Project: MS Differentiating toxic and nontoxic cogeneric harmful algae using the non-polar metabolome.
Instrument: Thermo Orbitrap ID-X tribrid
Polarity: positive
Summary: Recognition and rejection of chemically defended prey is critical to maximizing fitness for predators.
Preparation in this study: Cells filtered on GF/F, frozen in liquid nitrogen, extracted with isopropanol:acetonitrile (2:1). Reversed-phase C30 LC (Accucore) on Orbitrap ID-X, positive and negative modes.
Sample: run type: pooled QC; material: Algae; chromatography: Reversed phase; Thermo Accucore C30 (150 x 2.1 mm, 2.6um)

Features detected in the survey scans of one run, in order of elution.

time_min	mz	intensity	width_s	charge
5.26	1010.708	1.5e6	4	1
5.26	678.614	1.2e6	6	1
5.26	966.682	1.1e6	15	1
5.26	794.591	1.1e6	6	1
5.26	1068.669	9.9e5	4	1
5.26	313.274	9.4e5	6	-
5.26	257.190	9.1e5	4	1
5.26	290.220	8.7e5	6	-
5.26	567.438	8.6e5	6	1
5.26	239.179	6.9e5	4	1
5.26	538.483	6.7e5	4	-
5.26	1080.786	6.7e5	4	1
5.26	521.456	6.5e5	4	1
5.27	629.454	9.4e5	4	1
5.27	578.514	7.6e5	12	1
5.27	864.635	7.1e5	7	1
5.28	573.488	4.0e6	4	1
5.28	633.557	3.4e6	6	1
5.28	335.258	1.1e6	5	1
5.28	1199.016	8.6e5	4	1
5.28	681.468	8.3e5	4	-
5.28	977.600	8.3e5	5	1
5.28	652.532	5.4e5	4	1
5.29	792.575	2.5e6	5	1
5.29	799.605	1.1e6	4	-
5.29	1500.029	1.0e6	4	1
5.29	624.556	9.7e5	4	1
5.29	1815.212	6.3e5	4	1
5.29	522.597	6.1e5	4	1
5.30	659.572	1.7e6	5	1
5.30	1229.987	6.4e5	4	1
5.30	999.643	6.1e5	6	1
5.31	931.519	4.2e6	5	1
5.31	912.538	4.1e6	4	1
5.31	1522.011	2.0e6	4	1
5.31	1818.067	1.6e6	4	1
5.31	532.439	1.0e6	4	1
5.31	1545.087	7.6e5	3	1
5.31	950.687	7.3e5	18	1
5.31	982.627	6.0e5	6	1
5.32	1010.658	4.7e6	4	1
5.32	1088.834	1.5e6	4	1
5.32	954.595	1.4e6	4	1
5.32	894.529	7.3e5	6	1
5.33	1548.027	7.5e5	2	1
5.34	639.496	1.3e6	5	1
5.36	1572.026	6.6e5	3	1
5.37	760.588	4.7e6	5	1
5.37	632.561	2.3e6	4	1
5.37	564.535	8.3e5	5	1
5.37	788.619	5.6e5	4	1
5.38	289.216	3.7e6	6	-
5.38	613.624	9.5e5	4	1
5.38	646.577	8.8e5	4	1
5.38	731.484	6.2e5	6	1
5.39	257.190	6.3e5	4	-
5.39	735.661	5.6e5	6	1
5.40	800.604	8.6e5	4	1
5.40	680.473	7.1e5	7	-
5.40	685.551	6.8e5	3	-
5.40	714.521	5.5e5	6	1
5.41	679.470	1.7e6	7	1
5.41	924.692	1.1e6	6	1
5.41	385.274	9.0e5	7	-
5.41	735.734	5.7e5	7	1
5.41	623.503	3.5e6	4	1
5.41	311.237	8.1e5	6	1
5.41	800.625	7.2e5	6	1
5.41	1589.024	7.1e5	4	1
5.41	173.448	6.5e5	4	-
5.41	742.635	5.8e5	5	1
5.42	1299.047	2.2e6	5	1
5.42	632.525	1.8e6	6	1
5.42	860.661	7.2e5	5	1
5.42	947.514	6.9e5	6	1
5.42	962.708	5.6e5	6	1
5.43	928.533	3.3e6	4	1
5.43	924.525	3.2e6	4	-
5.43	907.522	3.2e6	4	-
5.43	1566.039	1.4e6	4	1
5.43	1027.656	1.1e6	6	-
5.43	1850.057	9.2e5	4	1
5.43	992.697	8.8e5	8	-
5.43	909.525	7.8e5	3	1
5.43	702.547	7.6e5	6	-
5.43	1010.289	6.3e5	13	-
5.44	1012.637	1.9e6	4	1
5.44	1325.063	1.6e6	3	1
5.44	1026.653	8.4e5	7	-
5.44	846.624	6.6e5	6	1
5.44	939.548	5.6e5	6	1
5.44	848.640	5.5e5	6	1
5.45	667.530	4.0e6	4	1
5.45	779.565	1.6e6	4	1
5.45	693.614	1.3e6	5	1
5.45	868.535	1.1e6	3	1
5.45	948.671	9.9e5	9	1
5.45	968.697	7.5e5	9	1
5.45	1592.055	7.2e5	3	1
5.46	1330.018	3.8e6	4	1
5.46	923.553	1.5e6	5	1
5.46	649.519	1.4e6	4	1
5.46	782.593	1.3e6	4	1
5.46	1010.658	7.4e5	4	-
5.46	1351.079	6.1e5	3	1
5.46	866.651	6.0e5	8	-
5.47	339.289	2.6e6	4	1
5.47	452.483	2.1e6	5	1
5.47	705.486	1.2e6	5	1
5.47	711.567	9.0e5	4	1
5.48	1356.034	2.4e6	5	1
5.48	886.677	1.8e6	4	1
5.48	371.316	1.0e6	23	-
5.48	719.630	8.7e5	6	1
5.48	757.499	6.4e5	6	1
5.49	918.682	6.7e5	11	1
5.50	1012.724	1.9e6	4	1
5.50	956.755	1.2e6	4	1
5.50	970.770	1.0e6	4	1
5.51	1082.802	1.6e6	4	1
5.51	1096.817	9.7e5	5	1
5.51	615.438	9.2e5	6	1
5.51	1040.755	9.2e5	4	1
5.52	593.456	3.6e6	4	1
5.52	838.635	3.3e6	4	1
5.52	815.559	2.7e6	6	1
5.52	914.708	5.7e5	6	1
5.52	638.514	1.2e6	4	1
5.52	910.677	8.5e5	6	1
5.53	792.575	8.5e5	5	1
5.53	994.771	6.9e5	4	1
5.53	938.708	5.5e5	7	1
5.55	980.755	8.0e5	5	1
5.57	818.591	4.6e6	6	1
5.57	733.609	1.0e6	6	1
5.57	616.530	6.7e5	7	1
5.57	922.291	6.3e5	5	1
5.58	416.373	5.5e5	10	-
5.59	436.342	1.5e6	12	1
5.59	413.266	6.9e5	8	1
5.60	536.613	1.2e6	5	1
5.61	1103.940	4.1e6	3	1
5.62	558.509	1.7e6	4	1
5.62	569.617	1.2e6	2	-
5.62	523.472	7.9e5	4	1
5.64	1129.955	3.3e6	4	1
5.65	569.617	2.4e6	3	-
5.66	1151.016	8.6e5	4	1
5.66	588.499	6.6e5	16	-
5.66	1497.170	6.1e5	3	1
5.66	1049.004	5.7e5	5	-
5.67	962.011	9.3e5	6	-
5.67	657.468	6.6e5	4	1
5.67	1069.982	6.1e5	6	1
5.67	1326.866	5.4e5	3	1
5.68	549.488	2.4e6	4	1
5.68	832.607	1.4e6	5	1
5.68	994.713	7.5e5	9	-
5.68	920.697	7.3e5	5	1
5.69	1048.000	7.2e5	5	-
5.69	503.491	6.4e5	8	1
5.69	1042.792	6.4e5	6	1
5.70	526.567	1.5e6	7	1
5.70	1056.276	9.5e5	4	1
5.70	963.014	8.1e5	6	1
5.70	1064.707	7.8e5	4	1
5.70	673.588	5.7e5	4	1
5.71	507.525	2.2e6	4	1
5.71	715.527	1.7e6	4	1
5.71	594.630	1.2e6	4	1
5.71	738.603	8.4e5	5	1
5.71	871.786	6.9e5	7	-
5.71	1205.987	6.1e5	4	1
5.72	634.541	3.9e6	6	1
5.72	1248.377	2.9e6	4	1
5.72	608.645	6.6e5	4	1
5.73	665.512	2.7e6	4	1
5.73	988.724	2.6e6	4	1
5.73	1058.802	2.4e6	5	1
5.73	1247.356	1.7e6	3	1
5.73	1072.818	1.7e6	5	1
5.73	755.591	1.6e6	4	1
5.73	639.496	1.1e6	4	1
5.73	1016.755	1.1e6	6	1
5.73	688.588	7.6e5	4	1
5.73	1226.301	6.8e5	3	1
5.74	733.609	2.7e6	7	1
5.74	849.517	2.7e6	4	1
5.74	1420.049	1.1e6	3	1
5.74	778.667	9.8e5	6	1
5.74	936.622	6.4e5	6	1
5.75	820.714	8.1e5	4	1
5.75	970.713	5.4e5	5	1
5.76	924.729	1.6e6	6	1
5.76	982.771	5.6e5	6	1
5.77	938.541	3.7e6	4	-
5.77	942.549	3.1e6	5	1
5.77	766.577	2.8e6	7	1
5.77	961.530	2.3e6	6	1
5.77	1878.089	1.1e6	4	1
